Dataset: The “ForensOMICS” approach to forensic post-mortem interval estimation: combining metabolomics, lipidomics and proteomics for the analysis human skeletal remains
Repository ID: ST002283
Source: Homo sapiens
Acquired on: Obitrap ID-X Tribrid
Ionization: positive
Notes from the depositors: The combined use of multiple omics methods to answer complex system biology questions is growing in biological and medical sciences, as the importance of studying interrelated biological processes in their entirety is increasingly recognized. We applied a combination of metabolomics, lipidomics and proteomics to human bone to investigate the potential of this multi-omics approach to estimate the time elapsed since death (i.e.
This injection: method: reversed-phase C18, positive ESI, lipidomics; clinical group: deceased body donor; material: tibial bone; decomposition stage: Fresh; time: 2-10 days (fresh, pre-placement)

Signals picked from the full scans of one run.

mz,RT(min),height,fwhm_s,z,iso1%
956.8268,11.73,1.3e6,7,1,69
776.5719,11.73,1.3e6,2,1,21
584.4362,11.73,1.3e6,3,-,-
1184.8442,11.73,1.2e6,3,-,-
668.4821,11.73,1.2e6,7,-,-
624.4553,11.73,1.1e6,2,-,-
904.6912,11.73,1.1e6,4,1,53
363.3107,11.73,1.1e6,2,-,-
549.9173,11.73,1.1e6,18,2,52
930.8105,11.73,1.1e6,9,1,72
910.7485,11.73,1.0e6,2,1,65
880.1127,11.73,1.0e6,7,-,-
408.3687,11.73,1.0e6,8,1,19
672.5255,11.73,1.0e6,3,1,39
594.4450,11.73,9.8e5,11,-,-
658.4745,11.73,9.8e5,2,-,-
920.6864,11.73,9.6e5,3,-,-
820.5983,11.73,9.5e5,3,-,-
716.5148,11.73,9.5e5,3,1,59
672.4893,11.73,9.4e5,6,-,-
664.4595,11.73,9.3e5,6,-,-
684.5613,11.73,9.2e5,2,-,-
563.0686,11.73,9.2e5,4,-,-
1008.7402,11.73,9.0e5,3,-,-
816.6397,11.73,8.9e5,4,1,50
421.3527,11.73,8.9e5,2,-,-
964.7132,11.73,8.9e5,3,1,48
576.4103,11.73,8.7e5,2,-,-
876.6610,11.73,8.6e5,2,1,47
1097.7963,11.73,8.4e5,3,-,-
878.6403,11.73,8.1e5,4,-,-
388.2547,11.73,8.0e5,6,-,-
756.5340,11.73,7.9e5,14,-,-
432.2805,11.73,7.6e5,3,-,-
716.5514,11.73,7.4e5,3,1,43
793.0639,11.73,7.4e5,2,-,-
788.6089,11.73,7.4e5,4,-,-
1096.7916,11.73,7.3e5,5,-,-
760.5776,11.73,7.3e5,2,-,-
510.3997,11.73,7.1e5,2,-,-
728.5879,11.73,7.0e5,4,-,-
773.6185,11.73,6.9e5,3,-,-
924.1381,11.73,6.7e5,2,-,-
419.3161,11.73,6.6e5,19,-,-
408.3325,11.73,6.5e5,6,-,-
760.5404,11.73,6.5e5,2,1,28
660.9851,11.73,6.4e5,4,-,-
922.6662,11.73,6.1e5,2,-,-
407.3369,11.73,6.1e5,2,-,-
744.5827,11.73,6.0e5,3,-,-
622.1045,11.73,6.0e5,6,-,-
887.6087,11.73,5.9e5,7,-,-
513.8887,11.73,5.8e5,11,-,-
524.3749,11.73,5.7e5,3,-,-
612.5041,11.73,5.6e5,4,-,-
904.7957,11.73,5.5e5,3,1,67
800.5601,11.73,5.5e5,8,-,-
483.3761,11.73,5.5e5,17,1,41
945.6503,11.73,5.4e5,5,-,-
395.3563,11.73,5.4e5,2,-,-
620.4365,11.73,5.4e5,9,-,-
607.4295,11.73,5.1e5,16,-,-
532.3845,11.73,5.1e5,6,-,-
985.8610,11.73,5.1e5,6,-,-
596.5088,11.73,5.0e5,3,-,-
539.3840,11.73,5.0e5,6,-,-
656.5291,11.73,5.0e5,4,-,-
568.4006,11.73,4.9e5,11,-,-
822.5724,11.73,4.8e5,9,-,-
908.6497,11.73,4.7e5,4,-,-
436.3631,11.73,4.6e5,4,-,-
519.7118,11.73,4.5e5,3,-,-
453.3985,11.73,4.5e5,6,-,-
636.7803,11.73,4.5e5,4,-,-
542.4254,11.73,4.4e5,3,-,-
583.4103,11.73,4.3e5,4,-,-
931.6341,11.73,4.3e5,4,-,-
1126.8286,11.73,4.3e5,7,-,-
436.3996,11.73,4.2e5,3,-,-
906.8107,11.73,4.2e5,4,-,-
640.5354,11.73,4.1e5,4,-,-
524.4523,11.73,3.9e5,4,-,-
466.3743,11.73,3.9e5,13,-,-
686.5048,11.73,3.8e5,3,-,-
705.5154,11.73,3.8e5,3,-,-
837.0897,11.73,3.7e5,15,-,-
700.5558,11.73,3.7e5,8,-,-
642.4782,11.73,3.7e5,3,-,-
962.7800,11.73,3.6e5,8,-,-
381.3411,11.73,3.5e5,2,-,-
804.6043,11.73,3.4e5,5,-,-
548.5033,11.73,3.4e5,14,-,-
804.5672,11.73,3.4e5,12,-,-
642.4445,11.73,3.3e5,7,-,-
974.8718,11.73,3.2e5,5,-,-
470.3506,11.73,3.1e5,19,-,-
912.7632,11.75,1.9e6,4,1,61
940.7950,11.75,9.7e5,6,1,67
837.6929,11.75,9.3e5,7,1,63
811.6776,11.75,5.6e5,7,1,66
548.7275,11.78,5.4e5,12,-,-
464.3736,11.78,4.8e5,11,-,-
792.7071,11.79,1.3e6,3,-,-
863.7087,11.79,1.8e6,5,1,59
708.5114,11.79,7.5e5,13,-,-
728.6583,11.79,4.4e5,9,1,43
804.7796,11.79,3.4e5,5,1,55
986.8697,11.79,3.3e5,8,1,69
960.8533,11.79,3.2e5,5,-,-
621.7700,11.80,4.4e5,8,-,-
879.6831,11.80,3.5e5,4,1,45
889.7240,11.83,6.4e5,6,1,66
953.7561,11.84,3.5e5,4,1,66
976.8314,11.85,1.5e6,6,1,73
927.7401,11.87,1.5e6,5,1,69
892.7962,11.88,8.7e5,2,1,50
918.8115,11.88,8.2e5,2,1,72
700.6270,11.88,5.7e5,15,1,45
705.0119,11.88,4.6e5,10,-,-
938.8163,11.88,4.2e5,6,-,-
912.7622,11.89,8.2e5,4,1,60
910.7842,11.89,6.8e5,6,1,66
923.6376,11.89,6.0e5,4,-,-
938.7778,11.89,3.9e5,6,-,-
964.8319,11.89,3.6e5,6,-,-
946.1521,11.89,3.5e5,2,-,-
651.4554,11.89,3.3e5,18,-,-
534.3872,11.89,3.2e5,5,-,-
948.8568,11.92,7.1e5,7,1,56
836.7675,11.92,7.0e5,5,1,68
841.6673,11.92,5.2e5,5,1,61
773.6622,11.92,4.5e5,3,-,-
815.6520,11.92,3.5e5,4,-,-
939.7816,11.92,3.2e5,6,-,-
862.7825,11.93,1.2e6,6,1,64
921.8291,11.93,8.2e5,7,-,-
894.8101,11.93,5.1e5,5,1,54
521.4566,11.93,3.9e5,5,-,-
920.8259,11.96,1.7e6,7,-,-
888.7979,11.96,1.7e6,5,1,54
867.6826,11.96,6.6e5,7,1,65
563.4026,11.96,5.9e5,2,-,-
592.4190,11.97,3.8e5,4,-,-
575.5029,11.98,7.6e5,7,-,-
847.8337,11.98,7.5e5,4,-,-
880.1174,11.99,8.9e5,2,-,-
902.1250,11.99,7.4e5,16,-,-
549.4873,11.99,5.5e5,7,-,-
1169.8505,11.99,4.9e5,9,-,-
547.4716,11.99,4.7e5,6,-,-
660.9860,12.00,4.8e5,9,-,-
865.5941,12.00,4.3e5,4,2,116
839.8608,12.00,3.5e5,2,-,-
873.0945,12.01,4.9e5,6,-,-
727.0244,12.02,5.9e5,9,-,-
894.7021,12.02,5.2e5,6,-,-
872.8476,12.04,1.9e6,6,-,-
777.5433,12.04,1.8e6,7,2,73
873.8730,12.04,1.6e6,8,-,-
843.5823,12.04,1.4e6,5,-,-
579.9273,12.04,1.4e6,3,-,-
800.0578,12.04,1.3e6,7,-,-
822.0711,12.04,1.3e6,6,2,51
1124.8226,12.04,1.2e6,3,-,-
901.6235,12.04,1.1e6,5,-,-
380.3376,12.04,1.1e6,9,-,-
599.5028,12.04,9.0e5,4,-,-
646.4687,12.04,8.7e5,6,-,-
772.6150,12.04,8.6e5,5,-,-
776.5728,12.04,7.5e5,9,-,-
913.7972,12.04,7.4e5,8,-,-
923.6374,12.04,7.3e5,4,-,-
749.0370,12.04,7.2e5,7,-,-
432.2805,12.04,6.9e5,10,-,-
1008.7389,12.04,6.9e5,7,1,61
943.8413,12.04,6.4e5,9,-,-
771.0508,12.04,5.9e5,10,-,-
873.0708,12.04,4.8e5,5,-,-
601.5176,12.04,4.5e5,9,-,-
395.3562,12.04,3.9e5,9,-,-
576.5065,12.04,3.1e5,6,-,-
880.1183,12.06,8.8e5,2,2,68
898.6796,12.07,1.6e6,4,1,69
858.6016,12.07,6.4e5,37,-,-
872.4698,12.07,4.7e5,4,-,-
898.9482,12.07,4.2e5,4,-,-
488.3583,12.07,3.6e5,4,-,-
898.8895,12.08,2.0e6,8,-,-
905.7456,12.08,1.1e6,9,-,-
893.6983,12.08,8.8e5,9,-,-
891.2459,12.08,8.3e5,4,-,-
906.4194,12.08,7.3e5,4,-,-
880.0716,12.08,6.5e5,4,-,-
939.8108,12.08,5.3e5,3,-,-
881.0920,12.08,5.2e5,4,-,-
888.1102,12.08,4.7e5,5,-,-
607.0941,12.08,4.0e5,4,-,-
912.7993,12.08,3.9e5,3,-,-
969.8575,12.08,3.9e5,4,-,-
904.8173,12.08,3.3e5,6,-,-
879.7305,12.09,1.3e6,11,-,-
933.8289,12.09,7.5e5,5,-,-
919.7125,12.09,6.9e5,11,1,71
534.0524,12.09,4.6e5,3,-,-
713.0097,12.09,3.5e5,2,-,-
1096.7915,12.10,3.2e5,3,-,-
944.8435,12.10,3.1e5,4,-,-
948.7999,12.11,1.8e6,7,1,95
940.8288,12.11,1.4e6,8,1,61
910.7848,12.11,4.6e5,10,-,-
592.4195,12.12,5.4e5,4,-,-
976.8314,12.12,4.2e5,10,1,75
651.1218,12.12,4.1e5,5,-,-
958.8416,12.13,1.1e6,6,1,59
932.8260,12.13,7.5e5,6,-,-
577.7438,12.13,4.3e5,9,-,-
554.0595,12.14,3.3e5,7,-,-
858.7523,12.15,9.8e5,3,-,-
563.0685,12.15,7.0e5,15,-,-
832.7362,12.15,6.9e5,2,-,-
850.7757,12.15,6.1e5,2,-,-
607.4293,12.15,6.1e5,2,-,-
519.0425,12.15,6.0e5,7,-,-
865.5939,12.15,5.4e5,8,-,-
583.0747,12.15,5.3e5,4,-,-
1097.7932,12.15,5.2e5,7,-,-
682.9996,12.15,4.7e5,13,-,-
945.6497,12.15,3.8e5,7,-,-
705.0118,12.15,3.7e5,21,-,-
528.4068,12.15,3.4e5,5,-,-
986.8730,12.16,6.0e5,5,1,50
419.3161,12.16,5.2e5,18,-,-
813.6931,12.17,7.0e5,6,1,58
782.7228,12.18,1.5e6,7,1,63
865.7953,12.18,4.5e5,6,-,-
622.1050,12.18,4.1e5,9,-,-
592.7537,12.19,5.0e5,18,-,-
539.0497,12.19,3.2e5,6,-,-
855.6842,12.20,3.1e5,5,1,57
839.7089,12.21,1.6e6,6,1,70
881.6982,12.23,4.4e5,6,1,68
891.7401,12.23,1.6e6,8,1,58
907.7119,12.23,3.6e5,7,1,50
804.7434,12.23,3.4e5,7,-,-
955.7716,12.24,4.2e5,9,1,80
857.5984,12.26,2.0e6,2,2,85
1036.7709,12.26,1.9e6,2,1,39
660.4846,12.26,1.8e6,12,-,-
483.4087,12.26,1.8e6,2,1,21
540.4470,12.26,1.8e6,4,1,40
1124.8237,12.26,1.8e6,2,1,44
549.4158,12.26,1.8e6,18,-,-
1080.7976,12.26,1.8e6,2,1,54
834.6143,12.26,1.7e6,2,1,13
732.5467,12.26,1.7e6,3,1,32
584.4727,12.26,1.6e6,2,-,-
628.4989,12.26,1.6e6,2,1,28
851.7089,12.26,1.5e6,2,-,-
1168.8488,12.26,1.5e6,2,1,53
792.5622,12.26,1.4e6,3,1,19
904.6912,12.26,1.4e6,2,1,50
992.7447,12.26,1.3e6,2,1,67
816.6396,12.26,1.3e6,2,1,44
948.7187,12.26,1.2e6,4,1,69
776.5725,12.26,1.2e6,3,1,29
672.5255,12.26,1.2e6,2,1,23
601.4713,12.26,1.2e6,4,1,26
843.5821,12.26,1.1e6,2,1,49
821.5698,12.26,1.1e6,5,2,113
1008.7399,12.26,9.9e5,2,1,69
832.6350,12.26,9.7e5,2,1,51
860.6678,12.26,9.7e5,9,1,53
747.5667,12.26,9.6e5,4,-,-
602.4424,12.26,9.5e5,2,-,-
901.6245,12.26,9.4e5,2,2,120
563.4028,12.26,9.0e5,2,-,-
728.5877,12.26,8.4e5,2,-,-
1140.8169,12.26,8.3e5,2,1,78
923.6373,12.26,8.2e5,2,2,93
716.5153,12.26,8.1e5,2,-,-
1052.7666,12.26,8.0e5,2,-,-
884.7687,12.26,7.6e5,2,1,57
920.6867,12.26,7.5e5,3,1,54
1096.7924,12.26,7.4e5,2,1,93
1184.8452,12.26,7.1e5,2,1,79
948.8000,12.26,7.1e5,2,1,66
425.3671,12.26,7.1e5,2,-,-
640.5353,12.26,6.9e5,2,-,-
865.5955,12.26,6.8e5,2,2,84
749.0374,12.26,6.7e5,2,-,-
620.4364,12.26,6.6e5,2,-,-
922.6669,12.26,6.5e5,2,-,-
864.6255,12.26,6.4e5,2,-,-
684.5616,12.26,6.1e5,3,-,-
578.0783,12.26,6.0e5,11,-,-
554.4257,12.26,5.6e5,2,-,-
488.3589,12.26,5.5e5,2,-,-
532.3847,12.26,5.3e5,4,-,-
910.1225,12.26,5.2e5,3,-,-
887.6074,12.26,5.1e5,2,1,76
491.3744,12.26,5.1e5,11,2,67
788.6095,12.26,4.9e5,2,-,-
596.5094,12.26,4.9e5,2,-,-
593.0882,12.26,4.8e5,3,-,-
965.7168,12.26,4.8e5,2,-,-
735.0224,12.26,4.7e5,2,-,-
804.5669,12.26,4.6e5,2,-,-
378.3303,12.26,4.5e5,3,-,-
548.7276,12.26,4.5e5,10,-,-
576.4106,12.26,4.5e5,5,-,-
837.0907,12.26,4.3e5,7,-,-
642.4787,12.26,4.3e5,3,-,-
744.5830,12.26,4.1e5,7,-,-
598.4516,12.26,4.0e5,3,-,-
656.5304,12.26,4.0e5,2,-,-
761.5467,12.26,4.0e5,2,-,-
804.6040,12.26,4.0e5,2,-,-
757.0363,12.26,3.9e5,2,-,-
945.6501,12.26,3.6e5,4,2,181
371.2277,12.26,3.6e5,2,-,-
612.4271,12.26,3.6e5,10,-,-
967.6622,12.26,3.6e5,3,2,94
746.5260,12.26,3.5e5,2,-,-
453.3982,12.26,3.4e5,18,-,-
470.3507,12.26,3.3e5,6,-,-
859.1035,12.26,3.2e5,5,-,-
680.4788,12.27,5.5e5,23,-,-
466.4105,12.27,4.8e5,13,-,-
510.4365,12.27,3.3e5,8,-,-
929.7558,12.29,1.8e6,8,1,62
940.8310,12.29,1.2e6,5,1,74
708.5116,12.29,5.6e5,12,-,-
422.3845,12.29,5.2e5,16,-,-
505.8915,12.29,4.9e5,12,2,34
647.4591,12.29,4.0e5,20,-,-
966.8461,12.29,3.8e5,8,1,71
945.7304,12.29,3.4e5,9,1,91
513.8890,12.30,3.5e5,19,-,-
464.3738,12.30,3.3e5,14,1,46
378.3586,12.31,3.7e5,18,-,-
519.3771,12.31,3.1e5,15,-,-
483.3762,12.31,4.6e5,17,2,50
931.7631,12.31,3.8e5,8,-,-
903.7402,12.33,2.0e6,6,1,62
636.7803,12.33,3.8e5,8,-,-
578.4136,12.33,3.4e5,9,-,-
533.7180,12.36,4.6e5,10,-,-
553.7250,12.36,3.7e5,4,-,-
539.0498,12.36,3.6e5,6,-,-
855.7321,12.37,8.9e5,6,-,-
869.6982,12.37,5.8e5,5,-,-
891.8176,12.40,8.6e5,5,-,-
864.7974,12.40,6.3e5,5,1,71
549.4877,12.41,1.2e6,3,-,-
712.5086,12.41,9.2e5,4,-,-
778.5480,12.41,8.0e5,6,-,-
550.4909,12.41,7.8e5,4,-,-
800.5594,12.41,5.8e5,12,-,-
1184.8423,12.41,5.6e5,5,-,-
760.5399,12.41,4.3e5,6,-,-
523.4734,12.41,3.9e5,4,-,-
879.6108,12.42,1.1e6,7,-,-
421.3528,12.44,4.1e5,7,-,-
690.4947,12.45,8.0e5,8,-,-
603.5340,12.45,7.7e5,8,-,-
946.1552,12.45,6.4e5,6,-,-
880.6168,12.45,5.7e5,7,-,-
906.8325,12.45,5.4e5,12,-,-
867.5292,12.45,1.7e6,3,-,-
602.5206,12.45,6.8e5,5,-,-
964.7120,12.45,5.9e5,9,-,-
902.6293,12.45,5.8e5,7,-,-
628.4629,12.46,7.5e5,38,-,-
950.8098,12.47,1.0e6,5,-,-
1168.8466,12.47,1.0e6,7,-,-
844.0855,12.47,1.0e6,6,-,-
875.9177,12.47,8.7e5,4,-,-
672.5233,12.47,7.9e5,3,-,-
858.5989,12.47,7.9e5,6,-,-
705.0157,12.47,7.8e5,5,-,-
716.5523,12.47,6.6e5,10,-,-
1140.8200,12.47,6.3e5,6,-,-
716.5150,12.47,6.1e5,8,-,-
876.6620,12.47,5.8e5,2,-,-
1096.7939,12.47,5.7e5,5,-,-
482.3695,12.47,5.5e5,7,-,-
820.5994,12.47,5.5e5,3,-,-
658.4759,12.47,5.2e5,5,-,-
438.3429,12.47,5.1e5,3,-,-
660.9857,12.47,4.8e5,7,-,-
408.3321,12.47,4.1e5,7,-,-
689.9924,12.48,1.8e6,3,-,-
601.5189,12.48,1.6e6,6,-,-
575.5029,12.48,1.4e6,7,1,45
577.5186,12.48,1.3e6,6,1,30
799.5572,12.48,1.2e6,5,-,-
814.5760,12.48,1.1e6,8,-,-
880.1131,12.48,1.0e6,8,-,-
915.8140,12.48,9.5e5,5,-,-
874.4799,12.48,8.5e5,6,-,-
